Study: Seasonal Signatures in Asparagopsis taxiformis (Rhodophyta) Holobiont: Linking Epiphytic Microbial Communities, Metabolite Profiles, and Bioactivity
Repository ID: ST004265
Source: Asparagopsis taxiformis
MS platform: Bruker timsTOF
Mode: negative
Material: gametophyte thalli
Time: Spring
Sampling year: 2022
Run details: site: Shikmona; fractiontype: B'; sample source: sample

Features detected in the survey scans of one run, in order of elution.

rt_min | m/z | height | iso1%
0.24 | 174.993 | 1.2e3 | -
0.36 | 224.916 | 1.2e3 | -
0.45 | 129.019 | 2.6e3 | -
0.45 | 135.030 | 2.4e3 | -
0.48 | 173.009 | 2.6e3 | -
0.51 | 176.936 | 2.1e3 | -
0.60 | 224.836 | 2.2e3 | -
0.63 | 202.836 | 2.5e3 | -
0.63 | 271.844 | 2.5e3 | -
0.63 | 291.752 | 2.1e3 | -
0.63 | 312.823 | 1.9e3 | -
0.63 | 254.818 | 1.7e3 | -
0.63 | 358.822 | 1.6e3 | -
0.66 | 234.976 | 2.1e3 | -
0.72 | 442.642 | 2.5e3 | -
0.72 | 515.568 | 2.0e3 | -
0.72 | 517.565 | 1.9e3 | -
0.74 | 230.849 | 2.6e3 | -
0.74 | 232.847 | 1.5e3 | -
0.76 | 439.647 | 2.6e3 | -
0.76 | 435.653 | 1.5e3 | -
0.79 | 360.820 | 2.5e3 | -
0.79 | 132.982 | 1.7e3 | -
0.81 | 138.940 | 1.3e3 | -
0.83 | 162.912 | 1.8e3 | -
0.90 | 173.013 | 1.6e3 | -
0.90 | 261.845 | 1.5e3 | -
0.90 | 120.912 | 1.4e3 | -
0.90 | 118.914 | 1.2e3 | -
0.92 | 404.725 | 2.0e3 | -
0.92 | 148.962 | 1.8e3 | -
0.94 | 257.849 | 1.3e3 | -
0.99 | 202.987 | 2.2e3 | -
1.13 | 255.233 | 1.5e3 | -
1.15 | 116.950 | 1.2e3 | -
1.15 | 280.905 | 1.2e3 | -
1.27 | 234.976 | 1.2e3 | -
1.32 | 178.844 | 1.8e3 | -
1.34 | 216.833 | 1.5e3 | -
1.39 | 256.891 | 1.8e3 | -
1.46 | 180.842 | 1.6e3 | -
1.47 | 174.841 | 1.4e3 | -
1.49 | 173.013 | 1.1e3 | -
1.51 | 234.976 | 1.7e3 | -
1.51 | 255.233 | 1.6e3 | -
1.51 | 116.951 | 1.5e3 | -
1.53 | 170.845 | 1.3e3 | -
1.54 | 198.954 | 1.6e3 | -
1.58 | 388.835 | 1.3e3 | -
1.59 | 126.922 | 1.4e3 | -
1.63 | 264.926 | 1.4e3 | -
1.63 | 124.924 | 1.2e3 | -
1.65 | 202.988 | 1.2e3 | -
1.66 | 138.940 | 1.6e3 | -
1.68 | 140.938 | 1.3e3 | -
1.71 | 322.863 | 1.7e3 | -
1.73 | 388.835 | 1.4e3 | -
1.73 | 170.845 | 1.2e3 | -
1.78 | 198.954 | 1.3e3 | -
1.89 | 156.943 | 2.3e3 | -
1.92 | 122.968 | 1.4e3 | -
1.94 | 264.926 | 1.4e3 | -
2.07 | 140.938 | 1.4e3 | -
2.07 | 256.892 | 1.3e3 | -
2.14 | 138.940 | 1.4e3 | -
2.21 | 264.926 | 1.4e3 | -
2.21 | 306.898 | 1.3e3 | -
2.30 | 134.923 | 2.1e3 | -
2.37 | 188.905 | 1.4e3 | -
2.42 | 264.926 | 1.4e3 | -
2.44 | 306.898 | 1.6e3 | -
2.49 | 100.986 | 1.2e3 | -
2.61 | 234.976 | 1.6e3 | -
2.66 | 143.916 | 1.5e3 | -
2.85 | 188.906 | 1.1e3 | -
2.98 | 144.976 | 1.4e3 | -
3.02 | 306.898 | 1.4e3 | -
3.02 | 262.908 | 1.2e3 | -
3.05 | 255.233 | 1.5e3 | -
3.34 | 144.976 | 1.5e3 | -
3.36 | 252.810 | 1.7e3 | -
3.38 | 346.848 | 1.3e3 | -
3.58 | 174.993 | 1.2e3 | -
3.65 | 195.906 | 1.4e3 | -
3.65 | 188.906 | 1.1e3 | -
3.69 | 346.848 | 1.4e3 | -
3.76 | 143.916 | 1.5e3 | -
3.93 | 204.971 | 1.4e3 | -
3.96 | 134.924 | 1.4e3 | -
4.01 | 144.976 | 2.2e3 | -
4.03 | 262.907 | 1.5e3 | -
4.05 | 184.823 | 1.3e3 | -
4.05 | 114.935 | 1.2e3 | -
4.07 | 138.020 | 2.2e3 | -
4.07 | 226.831 | 1.7e3 | -
4.10 | 143.916 | 1.5e3 | -
4.12 | 288.887 | 2.1e3 | -
4.12 | 264.926 | 1.2e3 | -
4.17 | 240.823 | 1.2e3 | -
4.19 | 238.826 | 2.3e3 | -
4.19 | 346.848 | 1.3e3 | -
4.20 | 306.898 | 1.8e3 | -
4.20 | 114.934 | 1.6e3 | -
4.24 | 500.815 | 1.7e3 | -
4.27 | 195.906 | 1.3e3 | -
4.31 | 290.766 | 1.6e3 | -
4.32 | 310.878 | 1.4e3 | -
4.32 | 143.916 | 1.3e3 | -
4.34 | 262.908 | 1.3e3 | -
4.34 | 204.971 | 1.2e3 | -
4.36 | 180.842 | 1.4e3 | -
4.36 | 246.930 | 1.2e3 | -
4.44 | 134.923 | 1.2e3 | -
4.49 | 116.893 | 1.5e3 | -
4.53 | 296.761 | 1.4e3 | -
4.55 | 114.896 | 1.8e3 | -
4.55 | 255.233 | 1.2e3 | -
4.55 | 195.906 | 1.2e3 | -
4.56 | 286.771 | 2.5e3 | -
4.67 | 434.844 | 2.0e3 | -
4.68 | 143.108 | 2.0e3 | -
4.70 | 225.114 | 2.3e3 | -
4.72 | 180.827 | 2.5e3 | -
4.72 | 181.124 | 2.3e3 | -
4.72 | 262.908 | 1.3e3 | -
4.77 | 242.176 | 2.3e3 | -
4.82 | 184.823 | 2.4e3 | -
4.86 | 180.842 | 1.7e3 | -
4.93 | 230.811 | 1.5e3 | -
4.97 | 506.832 | 1.4e3 | -
4.98 | 188.905 | 1.1e3 | -
5.00 | 500.816 | 1.4e3 | -
5.00 | 332.719 | 1.3e3 | -
5.04 | 138.910 | 1.2e3 | -
5.22 | 299.045 | 2.5e3 | -
5.25 | 241.075 | 2.1e3 | -
5.25 | 144.975 | 1.7e3 | -
5.25 | 332.759 | 1.6e3 | -
5.25 | 416.842 | 1.6e3 | -
5.27 | 301.052 | 2.4e3 | -
5.28 | 209.155 | 2.5e3 | -
5.28 | 138.910 | 1.6e3 | -
5.30 | 376.709 | 1.3e3 | -
5.32 | 306.898 | 1.3e3 | -
5.32 | 166.958 | 1.1e3 | -
5.34 | 328.764 | 1.7e3 | -
5.36 | 243.161 | 2.2e3 | -
5.36 | 331.151 | 2.1e3 | -
5.40 | 188.906 | 1.2e3 | -
5.42 | 546.112 | 2.2e3 | -
5.42 | 522.185 | 1.6e3 | -
5.49 | 461.114 | 2.3e3 | -
5.49 | 374.711 | 1.9e3 | -
5.53 | 161.101 | 1.5e3 | -
5.56 | 226.831 | 1.5e3 | -
5.60 | 397.187 | 2.4e3 | -
5.60 | 457.207 | 1.9e3 | -
5.65 | 500.816 | 1.4e3 | -
5.72 | 195.139 | 2.4e3 | -
5.74 | 434.846 | 1.9e3 | -
5.74 | 144.965 | 1.7e3 | -
5.78 | 284.868 | 1.3e3 | -
5.82 | 161.100 | 1.5e3 | -
5.83 | 178.903 | 1.8e3 | -
5.85 | 167.108 | 2.5e3 | -
5.87 | 239.093 | 1.5e3 | -
5.93 | 519.144 | 1.8e3 | -
5.93 | 517.146 | 1.3e3 | -
5.96 | 166.051 | 2.0e3 | -
5.96 | 284.868 | 1.5e3 | -
5.96 | 420.659 | 1.2e3 | -
5.98 | 144.976 | 1.9e3 | -
5.98 | 456.835 | 1.6e3 | -
6.00 | 237.099 | 1.2e3 | -
6.03 | 185.155 | 2.5e3 | -
6.03 | 126.922 | 2.3e3 | -
6.03 | 241.217 | 1.2e3 | -
6.05 | 125.024 | 2.4e3 | -
6.05 | 124.925 | 2.1e3 | -
6.05 | 226.831 | 1.3e3 | -
6.09 | 249.150 | 1.8e3 | -
6.11 | 166.958 | 1.8e3 | -
6.11 | 376.907 | 1.7e3 | -
6.19 | 157.087 | 2.0e3 | -
6.20 | 228.813 | 1.9e3 | -
6.20 | 270.943 | 1.8e3 | -
6.20 | 612.797 | 1.6e3 | -
6.26 | 220.147 | 1.4e3 | -
6.28 | 420.105 | 2.5e3 | -
6.28 | 372.118 | 2.4e3 | -
6.28 | 246.943 | 1.6e3 | -
6.30 | 456.835 | 1.8e3 | -
6.30 | 230.811 | 1.7e3 | -
6.30 | 546.826 | 1.6e3 | -
6.30 | 241.218 | 1.2e3 | -
6.34 | 439.234 | 2.0e3 | -
6.34 | 499.255 | 1.9e3 | -
6.36 | 118.927 | 1.8e3 | -
6.36 | 172.910 | 1.2e3 | -
6.39 | 494.969 | 2.0e3 | -
6.39 | 352.863 | 1.8e3 | -
6.43 | 244.906 | 2.6e3 | -
6.43 | 184.968 | 1.6e3 | -
6.47 | 226.831 | 1.5e3 | -
6.48 | 204.971 | 1.8e3 | -
6.51 | 188.906 | 1.3e3 | -
6.53 | 138.911 | 1.9e3 | -
6.55 | 271.228 | 1.8e3 | -
6.62 | 144.965 | 1.6e3 | -
6.65 | 485.091 | 1.8e3 | -
6.65 | 423.141 | 1.6e3 | -
6.69 | 238.754 | 2.1e3 | -
6.69 | 240.752 | 2.0e3 | -
6.73 | 445.223 | 1.2e3 | -
6.75 | 226.830 | 2.6e3 | -
6.75 | 461.218 | 2.5e3 | -
6.75 | 230.811 | 1.4e3 | -
6.78 | 269.212 | 2.1e3 | -
6.78 | 392.855 | 1.4e3 | -
6.78 | 376.907 | 1.3e3 | -
6.85 | 456.835 | 1.6e3 | -
6.85 | 546.826 | 1.4e3 | -
6.89 | 288.888 | 1.6e3 | -
6.91 | 286.839 | 2.5e3 | -
6.91 | 180.926 | 1.6e3 | -
6.91 | 310.935 | 1.6e3 | -
6.93 | 457.126 | 1.8e3 | -
6.93 | 246.943 | 1.6e3 | -
6.93 | 351.161 | 1.6e3 | -
6.93 | 612.797 | 1.5e3 | -
6.93 | 434.850 | 1.2e3 | -
6.96 | 792.439 | 2.3e3 | -
6.98 | 424.737 | 2.4e3 | -
6.98 | 385.178 | 2.1e3 | -
6.98 | 422.739 | 2.0e3 | -
6.98 | 257.140 | 1.9e3 | -
6.98 | 306.199 | 1.3e3 | -
7.03 | 335.016 | 2.4e3 | -
7.09 | 134.973 | 1.4e3 | -
7.13 | 505.302 | 1.7e3 | -
7.19 | 471.141 | 2.0e3 | -
7.19 | 188.905 | 1.5e3 | -
7.21 | 235.134 | 2.2e3 | -
7.23 | 487.235 | 2.3e3 | -
7.23 | 144.965 | 1.2e3 | -
7.25 | 483.201 | 2.2e3 | -
7.29 | 319.231 | 2.1e3 | -
7.29 | 228.814 | 1.5e3 | -
7.31 | 295.228 | 1.6e3 | -
7.33 | 299.259 | 1.5e3 | -
7.33 | 270.943 | 1.4e3 | -
7.33 | 288.888 | 1.1e3 | -
7.34 | 144.976 | 1.8e3 | -
7.34 | 222.916 | 1.6e3 | -
7.34 | 469.281 | 1.5e3 | -
7.39 | 485.281 | 2.3e3 | -
7.43 | 337.032 | 2.4e3 | -
7.43 | 379.192 | 2.2e3 | -
7.45 | 118.927 | 2.0e3 | -
7.45 | 485.157 | 1.7e3 | -
7.50 | 443.142 | 1.3e3 | -
7.52 | 449.327 | 2.4e3 | -
7.59 | 369.301 | 2.3e3 | -
7.61 | 401.150 | 2.1e3 | -
7.62 | 399.152 | 2.4e3 | -
7.64 | 483.199 | 2.3e3 | -
7.64 | 525.149 | 2.3e3 | -
7.64 | 505.245 | 2.0e3 | -
7.64 | 357.207 | 1.7e3 | -
7.64 | 527.148 | 1.6e3 | -
7.70 | 554.347 | 2.3e3 | -
7.72 | 144.975 | 1.2e3 | -
7.79 | 469.285 | 2.3e3 | -
7.81 | 286.891 | 2.3e3 | -
7.81 | 269.103 | 1.9e3 | -
7.81 | 392.855 | 1.6e3 | -
7.81 | 184.968 | 1.2e3 | -
7.81 | 416.842 | 1.1e3 | -
7.83 | 184.863 | 1.2e3 | -
7.83 | 261.060 | 1.1e3 | -
7.87 | 172.911 | 1.5e3 | -
7.91 | 136.892 | 1.5e3 | -
7.91 | 430.249 | 1.1e3 | -
7.95 | 180.926 | 1.8e3 | -
7.95 | 156.955 | 1.7e3 | -
8.02 | 138.875 | 1.4e3 | -
8.04 | 419.151 | 1.6e3 | -
8.06 | 383.175 | 1.4e3 | -
8.10 | 486.972 | 2.6e3 | -
8.10 | 488.970 | 1.9e3 | -
8.10 | 443.302 | 1.6e3 | -
8.20 | 261.060 | 1.3e3 | -
8.22 | 489.184 | 2.1e3 | -
8.22 | 487.188 | 1.9e3 | -
8.23 | 430.249 | 1.8e3 | -
8.28 | 884.545 | 1.8e3 | -
8.28 | 364.286 | 1.7e3 | -
8.32 | 443.141 | 2.4e3 | -
8.34 | 833.541 | 1.8e3 | -
8.39 | 535.212 | 1.7e3 | -
8.44 | 134.973 | 2.3e3 | -
8.44 | 669.473 | 2.2e3 | -
8.46 | 156.955 | 1.5e3 | -
8.50 | 511.329 | 2.3e3 | -
8.53 | 487.199 | 1.9e3 | -
8.53 | 184.864 | 1.5e3 | -
8.55 | 469.067 | 1.6e3 | -
8.55 | 723.501 | 1.1e3 | -
8.57 | 783.526 | 1.8e3 | -
8.57 | 403.288 | 1.4e3 | -
8.66 | 327.180 | 1.7e3 | -
8.69 | 365.219 | 2.2e3 | -
8.69 | 345.283 | 2.1e3 | -
8.73 | 369.281 | 2.2e3 | -
8.73 | 271.228 | 1.6e3 | -
8.76 | 468.233 | 2.4e3 | -
8.76 | 404.293 | 1.7e3 | -
8.84 | 489.269 | 2.6e3 | -
8.84 | 118.927 | 1.2e3 | -
8.86 | 172.958 | 2.4e3 | -
8.91 | 489.191 | 1.7e3 | -
8.91 | 236.106 | 1.4e3 | -
8.94 | 521.220 | 2.6e3 | -
8.94 | 411.258 | 2.6e3 | -
8.94 | 355.322 | 2.0e3 | -
9.00 | 425.185 | 1.8e3 | -
9.00 | 152.940 | 1.4e3 | -
9.05 | 371.066 | 2.0e3 | -
9.05 | 654.485 | 1.5e3 | -
9.05 | 655.458 | 1.4e3 | -
9.05 | 666.240 | 1.4e3 | -
9.05 | 473.281 | 1.1e3 | -
9.11 | 264.161 | 2.0e3 | -
9.14 | 339.206 | 2.5e3 | -
9.14 | 152.884 | 1.5e3 | -
9.18 | 477.280 | 2.0e3 | -
9.18 | 127.001 | 1.9e3 | -
9.18 | 150.887 | 1.7e3 | -
9.18 | 527.203 | 1.6e3 | -
9.21 | 471.225 | 2.4e3 | -
9.21 | 288.778 | 1.6e3 | -
9.24 | 469.229 | 2.4e3 | -
9.27 | 536.295 | 1.9e3 | -
9.27 | 345.016 | 1.8e3 | -
9.27 | 667.306 | 1.7e3 | -
9.30 | 305.003 | 2.1e3 | -
9.33 | 603.188 | 1.1e3 | -
9.36 | 396.393 | 1.8e3 | -
9.39 | 307.265 | 2.2e3 | -
9.39 | 701.539 | 1.6e3 | -
9.42 | 555.389 | 2.3e3 | -
9.49 | 690.463 | 2.1e3 | -
9.52 | 305.249 | 2.4e3 | -
9.52 | 650.536 | 2.4e3 | -
9.52 | 652.288 | 2.0e3 | -
9.52 | 688.515 | 1.7e3 | -
9.52 | 488.257 | 1.5e3 | -
9.52 | 297.244 | 1.4e3 | -
9.58 | 591.431 | 2.1e3 | -
9.61 | 720.296 | 2.4e3 | -
9.61 | 595.376 | 1.6e3 | -
9.71 | 625.560 | 2.6e3 | -
9.71 | 457.259 | 1.6e3 | -
9.71 | 471.274 | 1.6e3 | -
9.74 | 237.916 | 1.7e3 | -
9.77 | 563.248 | 2.0e3 | -
9.80 | 199.171 | 1.4e3 | -
9.80 | 653.535 | 1.2e3 | -
9.83 | 648.249 | 2.4e3 | -
9.83 | 468.250 | 2.1e3 | -
9.83 | 294.180 | 1.4e3 | -
9.83 | 833.326 | 1.3e3 | -
9.83 | 565.247 | 1.1e3 | -
9.83 | 138.940 | 1.1e3 | -
9.89 | 456.270 | 1.6e3 | -
9.89 | 999.625 | 1.6e3 | -
9.89 | 253.093 | 1.4e3 | -
9.92 | 818.307 | 1.9e3 | -
9.96 | 625.505 | 1.9e3 | -
9.96 | 560.278 | 1.8e3 | -
9.96 | 429.213 | 1.6e3 | -
9.96 | 770.487 | 1.4e3 | -
10.05 | 935.595 | 2.3e3 | -
10.05 | 421.281 | 2.1e3 | -
10.08 | 236.106 | 1.3e3 | -
10.11 | 690.462 | 2.2e3 | -
10.11 | 435.297 | 2.1e3 | -
10.11 | 466.309 | 1.8e3 | -
10.15 | 165.041 | 2.6e3 | -
10.15 | 216.833 | 2.5e3 | -
10.18 | 734.310 | 2.6e3 | -
10.18 | 903.623 | 2.2e3 | 67
10.24 | 495.317 | 1.2e3 | -
10.30 | 597.429 | 2.0e3 | -
10.33 | 887.564 | 2.0e3 | -
10.37 | 809.540 | 2.1e3 | 56
10.37 | 795.534 | 1.7e3 | -
10.37 | 367.358 | 1.4e3 | -
10.37 | 140.938 | 1.4e3 | -
10.37 | 347.299 | 1.3e3 | -
